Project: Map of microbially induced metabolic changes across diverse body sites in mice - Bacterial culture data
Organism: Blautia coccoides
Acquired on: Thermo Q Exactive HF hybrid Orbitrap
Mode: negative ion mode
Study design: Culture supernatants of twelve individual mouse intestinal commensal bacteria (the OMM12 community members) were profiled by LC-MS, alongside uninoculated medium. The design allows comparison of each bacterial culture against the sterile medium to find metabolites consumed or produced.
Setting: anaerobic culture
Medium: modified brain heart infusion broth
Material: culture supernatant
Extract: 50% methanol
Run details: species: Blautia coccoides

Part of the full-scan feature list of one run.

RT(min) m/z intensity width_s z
7.42 465.171 5.7e4 5 1
7.42 153.031 2.5e4 3 -
7.42 348.158 2.0e4 8 -
7.42 140.985 1.7e4 35 -
7.42 533.158 1.6e4 5 -
7.42 451.108 1.5e4 5 -
7.42 347.977 1.3e4 5 -
7.43 103.003 1.8e4 20 -
7.43 560.273 1.6e4 10 -
7.43 388.147 1.6e4 5 -
7.46 269.111 3.1e4 8 -
7.46 184.072 2.5e4 5 -
7.46 286.103 2.0e4 5 -
7.47 398.189 3.9e4 8 1
7.47 350.170 2.7e4 5 1
7.47 595.271 2.6e4 7 1
7.47 297.144 2.2e4 4 -
7.47 545.280 1.9e4 8 1
7.47 401.239 1.4e4 5 -
7.48 134.864 7.8e4 24 -
7.48 134.865 4.9e4 8 -
7.48 587.266 2.0e4 6 1
7.48 240.098 1.5e4 5 -
7.49 213.123 4.1e4 16 1
7.49 369.224 1.3e4 5 -
7.49 448.228 1.2e4 10 -
7.49 288.122 1.1e4 5 -
7.51 159.869 5.2e4 7 -
7.51 180.878 3.9e4 7 -
7.51 153.031 3.3e4 4 -
7.52 249.807 1.9e4 4 -
7.52 265.118 1.2e4 5 -
7.53 332.099 9.9e4 58 1
7.53 98.972 3.6e4 24 -
7.53 245.095 2.0e4 5 -
7.53 387.223 1.9e4 6 -
7.53 457.192 1.5e4 6 -
7.53 364.186 1.2e4 7 -
7.53 318.148 1.2e4 4 -
7.53 144.977 1.2e4 22 -
7.54 373.004 7.1e4 3 -
7.54 284.098 4.6e4 54 1
7.54 135.970 4.0e4 66 -
7.54 111.020 3.4e4 5 -
7.54 235.108 3.1e4 4 1
7.56 372.212 4.6e4 8 1
7.56 112.963 3.1e4 4 -
7.56 304.132 2.6e4 5 -
7.57 291.145 7.5e4 4 1
7.57 337.150 5.4e4 4 1
7.57 298.176 1.5e4 5 1
7.57 585.302 1.2e4 6 1
7.57 392.181 1.1e4 4 1
7.58 166.053 9.3e4 66 1
7.58 749.348 3.9e4 25 -
7.58 210.124 3.5e4 5 -
7.58 192.928 3.4e4 8 -
7.58 396.031 1.9e4 4 -
7.60 187.999 3.1e4 7 -
7.61 193.072 5.0e4 5 1
7.61 113.008 4.4e4 6 -
7.61 120.012 4.4e4 7 -
7.61 181.976 1.3e4 16 -
7.61 572.273 1.2e4 4 -
7.62 561.276 5.1e4 2 1
7.62 112.963 4.0e4 4 -
7.62 452.921 3.8e4 12 1
7.62 409.244 1.5e4 7 1
7.62 113.011 1.1e4 4 -
7.62 517.250 1.1e4 5 -
7.62 112.976 1.0e4 4 -
7.63 384.933 7.0e4 11 -
7.63 332.920 4.9e4 16 -
7.63 278.074 3.1e4 4 -
7.63 400.907 2.5e4 15 -
7.63 240.098 2.3e4 7 -
7.63 112.975 1.3e4 3 3
7.63 112.993 1.2e4 8 -
7.63 429.233 1.2e4 5 -
7.63 265.118 1.2e4 7 -
7.63 588.895 1.1e4 11 -
7.63 112.995 1.0e4 4 -
7.65 272.160 9.6e4 4 1
7.65 523.250 9.4e4 7 1
7.65 520.908 1.9e4 13 -
7.65 611.265 1.7e4 3 1
7.65 470.223 1.6e4 7 1
7.65 340.147 1.4e4 4 -
7.65 112.977 1.4e4 7 -
7.65 536.882 1.2e4 16 -
7.66 516.247 8.8e4 5 1
7.66 628.261 4.3e4 5 1
7.66 84.990 4.2e4 33 -
7.66 184.072 2.7e4 8 -
7.66 586.285 2.1e4 5 1
7.66 468.894 1.8e4 16 -
7.66 591.237 1.3e4 6 1
7.66 584.235 1.2e4 5 1
7.66 343.197 1.2e4 5 -
7.67 257.077 6.9e4 5 1
7.67 182.043 2.3e4 5 -
7.67 350.170 1.2e4 9 -
7.68 114.055 3.0e4 6 -
7.70 255.095 1.0e5 5 1
7.70 553.228 9.0e4 14 1
7.70 113.007 5.7e4 9 -
7.70 112.963 4.8e4 15 -
7.70 302.171 4.0e4 5 1
7.70 657.323 3.9e4 17 -
7.70 401.239 2.6e4 4 1
7.70 621.215 1.5e4 11 -
7.70 629.328 1.5e4 5 1
7.70 323.082 1.4e4 5 -
7.71 226.130 4.6e4 4 1
7.71 357.213 3.7e4 5 1
7.72 344.181 3.3e4 5 1
7.72 447.223 2.0e4 8 -
7.72 371.228 1.7e4 12 -
7.73 156.077 7.4e4 4 1
7.73 113.008 4.4e4 6 -
7.73 359.132 1.7e4 5 1
7.73 618.258 1.4e4 10 -
7.75 215.066 7.9e4 5 1
7.75 284.160 7.3e4 6 1
7.75 283.053 1.3e4 5 -
7.76 289.079 3.7e4 4 1
7.76 328.186 3.3e4 5 1
7.76 312.116 1.3e4 4 -
7.76 336.155 1.3e4 4 -
7.77 244.129 1.0e5 4 1
7.77 243.061 5.4e4 5 1
7.77 309.132 4.7e4 5 1
7.77 113.007 4.3e4 6 -
7.77 228.098 3.8e4 5 1
7.77 363.187 3.5e4 5 1
7.77 588.195 3.3e4 4 1
7.77 358.171 3.1e4 5 -
7.77 299.121 3.0e4 8 -
7.77 401.067 2.9e4 4 -
7.77 243.145 2.7e4 5 -
7.77 193.072 2.5e4 5 -
7.77 332.138 2.3e4 5 1
7.77 237.098 2.1e4 5 -
7.77 482.296 1.3e4 4 1
7.77 274.153 1.2e4 4 -
7.79 277.118 8.2e4 4 1
7.79 523.213 2.2e4 5 1
7.79 511.286 1.3e4 5 -
7.79 345.105 1.3e4 3 -
7.79 327.129 1.0e4 5 -
7.80 363.177 1.0e5 5 1
7.80 358.197 9.0e4 5 1
7.80 272.160 5.0e4 5 -
7.80 409.182 4.0e4 5 1
7.80 159.869 1.6e4 5 -
7.80 658.326 1.4e4 17 -
7.80 326.132 1.4e4 4 -
7.80 380.181 1.2e4 4 -
7.81 511.215 2.7e4 5 1
7.81 373.207 2.1e4 8 1
7.81 431.249 1.2e4 4 -
7.81 309.155 1.1e4 7 -
7.82 615.312 2.3e4 6 1
7.82 304.129 1.4e4 5 -
7.82 278.113 1.3e4 4 -
7.84 285.105 3.9e4 5 -
7.84 357.213 3.5e4 5 1
7.84 215.103 2.5e4 5 -
7.84 287.067 1.3e4 4 -
7.85 219.080 1.0e5 4 1
7.85 323.082 4.1e4 3 -
7.85 383.228 3.0e4 13 1
7.85 495.187 2.9e4 6 1
7.85 384.173 2.6e4 4 -
7.85 251.102 2.4e4 5 -
7.85 249.807 1.9e4 10 -
7.85 271.069 1.9e4 4 -
7.85 358.124 1.7e4 5 1
7.85 143.118 1.5e4 4 -
7.85 188.105 1.2e4 4 -
7.85 427.254 1.1e4 15 1
7.86 461.271 1.7e4 4 -
7.86 503.197 1.1e4 8 -
7.87 247.808 4.9e4 16 -
7.87 113.007 3.2e4 14 -
7.87 112.963 2.9e4 7 -
7.87 260.103 1.4e4 4 -
7.87 540.228 1.3e4 4 -
7.89 279.097 2.7e4 5 1
7.89 180.878 2.4e4 15 -
7.90 432.172 6.9e4 4 1
7.90 178.880 6.0e4 14 -
7.90 468.149 4.0e4 4 1
7.90 159.869 3.3e4 11 -
7.90 226.801 2.6e4 14 -
7.90 491.155 2.5e4 4 -
7.90 560.084 2.3e4 4 -
7.90 336.155 2.1e4 5 -
7.90 316.132 1.7e4 5 -
7.90 415.218 1.6e4 8 1
